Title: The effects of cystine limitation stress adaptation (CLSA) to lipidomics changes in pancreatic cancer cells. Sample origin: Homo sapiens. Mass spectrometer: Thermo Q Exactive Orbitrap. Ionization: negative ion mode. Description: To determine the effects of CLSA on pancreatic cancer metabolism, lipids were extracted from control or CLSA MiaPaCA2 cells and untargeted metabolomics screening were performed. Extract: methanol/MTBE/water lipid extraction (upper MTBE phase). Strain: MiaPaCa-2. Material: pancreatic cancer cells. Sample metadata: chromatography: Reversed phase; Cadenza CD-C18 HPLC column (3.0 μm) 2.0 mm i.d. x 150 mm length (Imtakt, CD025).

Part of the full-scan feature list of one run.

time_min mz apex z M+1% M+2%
15.64 369.0364 9.4e4 - - -
15.64 579.2674 8.4e4 - - -
15.64 419.0330 8.2e4 - - -
15.64 510.2201 7.6e4 - - -
15.64 227.0545 7.1e4 - - -
15.64 218.9892 7.0e4 - - -
15.64 301.0121 7.0e4 - - -
15.64 232.0913 6.4e4 - - -
15.64 473.1656 6.3e4 - - -
15.64 399.1666 6.3e4 - - -
15.70 259.0011 2.4e5 - - -
15.70 444.9735 6.8e4 - - -
15.74 756.5245 3.7e5 1 47 -
15.74 144.9244 2.1e5 - - -
15.74 405.0175 1.5e5 - - -
15.74 731.5388 1.2e5 - - -
15.74 680.4919 1.0e5 - - -
15.74 420.1965 9.2e4 - - -
15.74 393.1773 9.1e4 - - -
15.74 469.0298 8.7e4 - - -
15.74 151.0410 8.6e4 - - -
15.74 150.0028 8.5e4 - - -
15.74 233.0672 8.3e4 - - -
15.74 321.0182 7.1e4 - - -
15.74 455.0146 6.7e4 - - -
15.74 385.1875 6.4e4 - - -
15.74 459.1491 6.2e4 - - -
15.74 563.2732 6.1e4 - - -
15.79 203.0933 1.5e5 - - -
15.79 180.9901 1.1e5 - - -
15.79 866.5238 1.0e5 - - -
15.79 383.3175 9.7e4 - - -
15.79 443.1548 8.7e4 - - -
15.79 565.2517 8.2e4 - - -
15.79 213.0160 7.8e4 - - -
15.79 501.1970 6.7e4 - - -
15.79 255.1605 6.6e4 - - -
15.79 478.8740 6.0e4 - - -
15.84 734.4791 4.8e5 - - -
15.84 297.9593 7.8e4 - - -
15.84 216.0136 6.6e4 - - -
15.84 603.2663 6.2e4 - - -
15.84 333.0185 6.1e4 - - -
15.90 411.3486 2.5e5 - - -
15.90 890.5229 1.6e5 - - -
15.90 517.2295 9.7e4 - - -
15.90 575.2723 9.3e4 - - -
15.90 453.3956 9.1e4 - - -
15.90 287.0326 8.0e4 - - -
15.90 341.1612 6.4e4 - - -
15.90 250.9950 6.2e4 - - -
15.95 483.4424 1.6e5 - - -
15.95 780.5245 1.6e5 - - -
15.95 287.1503 1.2e5 - - -
15.95 561.2571 9.6e4 - - -
15.95 770.5033 9.4e4 - - -
15.95 269.1395 8.6e4 - - -
15.95 405.2139 8.5e4 - - -
16.01 373.1874 2.0e5 - - -
16.01 311.9750 1.2e5 - - -
16.04 916.5375 3.7e5 1 74 23
16.04 474.8798 2.2e5 - - -
16.04 307.1403 1.6e5 - - -
16.04 269.1031 1.5e5 - - -
16.04 341.0048 1.5e5 - - -
16.04 253.1449 1.2e5 - - -
16.04 984.5268 1.2e5 - - -
16.04 744.4854 1.1e5 - - -
16.08 235.9265 5.4e5 - - -
16.08 746.5018 1.7e5 - - -
16.08 243.1604 1.2e5 - - -
16.08 230.9866 1.1e5 - - -
16.08 365.3432 9.9e4 - - -
16.08 335.0142 8.1e4 - - -
16.08 186.0860 7.3e4 - - -
16.08 465.0190 6.1e4 - - -
16.12 831.5077 4.0e5 1 53 -
16.12 773.5222 1.6e5 - - -
16.12 190.9292 1.4e5 - - -
16.12 476.8769 1.3e5 - - -
16.12 255.1969 1.1e5 - - -
16.12 387.0268 1.1e5 - - -
16.12 881.6360 8.1e4 - - -
16.12 515.2129 7.6e4 - - -
16.12 203.0345 6.7e4 - - -
16.17 551.4681 1.6e5 - - -
16.17 710.4811 1.6e5 - - -
16.17 526.4517 1.4e5 - - -
16.17 732.5218 1.4e5 - - -
16.17 188.1017 1.1e5 - - -
16.17 375.1300 1.1e5 - - -
16.17 255.1242 9.5e4 - - -
16.17 301.1660 8.4e4 - - -
16.17 391.0015 8.3e4 - - -
16.17 144.0676 8.2e4 - - -
16.17 162.0206 8.1e4 - - -
16.17 399.1664 7.8e4 - - -
16.17 191.0145 7.7e4 - - -
16.17 329.2704 7.4e4 - - -
16.17 151.0886 6.9e4 - - -
16.23 761.5511 5.2e5 1 46 -
16.23 678.4763 3.7e5 - - -
16.23 373.0111 1.6e5 - - -
16.23 367.3585 1.5e5 - - -
16.23 879.5668 1.4e5 - - -
16.23 535.2397 1.3e5 - - -
16.23 371.1719 9.2e4 - - -
16.23 577.2881 8.5e4 - - -
16.23 150.0029 7.9e4 - - -
16.23 327.1454 7.3e4 - - -
16.23 362.1547 7.2e4 - - -
16.23 247.1190 6.6e4 - - -
16.28 820.5751 6.0e5 1 46 17
16.28 146.9670 1.2e5 - - -
16.28 219.0880 1.1e5 - - -
16.28 465.2350 1.0e5 - - -
16.28 503.2502 9.2e4 - - -
16.28 343.1767 8.2e4 - - -
16.28 219.1032 8.0e4 - - -
16.28 213.0160 7.1e4 - - -
16.28 404.2019 6.8e4 - - -
16.28 487.2184 5.9e4 - - -
16.31 437.0237 9.6e4 - - -
16.31 230.0288 8.0e4 - - -
16.36 942.5559 2.7e5 - - -
16.36 855.5103 1.5e5 - - -
16.36 423.0080 8.9e4 - - -
16.36 319.0390 8.5e4 - - -
16.36 429.1771 8.2e4 - - -
16.36 452.1780 8.2e4 - - -
16.36 419.2293 7.7e4 - - -
16.41 411.3487 2.0e5 - - -
16.41 223.0205 1.0e5 - - -
16.41 401.1457 9.5e4 - - -
16.41 806.5391 8.3e4 - - -
16.41 225.1139 7.6e4 - - -
16.41 794.9560 7.4e4 - - -
16.41 141.0568 7.2e4 - - -
16.41 301.2387 6.8e4 - - -
16.47 734.4787 5.6e5 1 50 -
16.47 907.5400 4.2e5 - - -
16.47 857.5243 3.7e5 1 42 -
16.47 276.9920 1.5e5 - - -
16.47 754.5077 1.4e5 - - -
16.47 505.2293 1.2e5 - - -
16.47 363.1302 1.0e5 - - -
16.52 244.9857 3.4e5 - - -
16.52 425.3647 2.3e5 - - -
16.52 439.4163 1.7e5 - - -
16.52 405.0173 1.2e5 - - -
16.56 787.5273 5.6e5 - - -
16.56 590.4203 4.4e5 - - -
16.56 159.1037 1.2e5 - - -
16.60 1066.6593 4.4e5 - - -
16.60 617.4220 4.2e5 - - -
16.60 659.5106 3.5e5 - - -
16.60 662.4591 1.4e5 - - -
16.63 816.5049 5.5e5 - - -
16.63 926.5973 4.6e5 - - -
16.63 608.2474 4.2e5 - - -
16.63 283.1918 1.3e5 - - -
16.67 819.5074 2.6e5 - - -
16.71 694.5069 4.0e5 - - -
16.71 250.1453 1.1e5 - - -
16.71 892.5376 9.7e4 - - -
16.73 173.0827 6.4e5 - - -
16.76 813.5429 5.7e5 1 51 -
16.76 433.2085 1.2e5 - - -
16.80 685.5279 4.4e5 - - -
16.80 305.1245 3.0e5 - - -
16.80 479.2137 1.8e5 - - -
16.80 253.1084 7.8e4 - - -
16.80 391.0017 7.4e4 - - -
16.85 247.0826 3.2e5 - - -
16.85 257.9394 2.2e5 - - -
16.85 297.2438 1.8e5 - - -
16.85 341.0046 1.5e5 - - -
16.85 389.1457 1.4e5 - - -
16.85 373.1510 1.4e5 - - -
16.85 417.2139 1.2e5 - - -
16.85 331.1766 1.2e5 - - -
16.85 241.0724 1.2e5 - - -
16.85 285.0982 1.0e5 - - -
16.85 178.9786 9.7e4 - - -
16.89 154.9753 3.8e5 - - -
16.89 348.8596 3.5e5 - - -
16.89 772.5188 2.9e5 - - -
16.89 273.0169 2.6e5 - - -
16.89 323.0140 2.1e5 - - -
16.89 417.1776 1.9e5 - - -
16.89 391.1979 1.8e5 - - -
16.89 271.2281 1.6e5 - - -
16.89 853.5791 1.3e5 - - -
16.89 403.1618 1.2e5 - - -
16.89 343.1403 1.1e5 - - -
16.89 255.0265 1.1e5 - - -
16.89 401.1824 1.1e5 - - -
16.89 423.0080 6.7e4 - - -
16.95 190.9292 3.7e5 - - -
16.95 233.9308 2.4e5 - - -
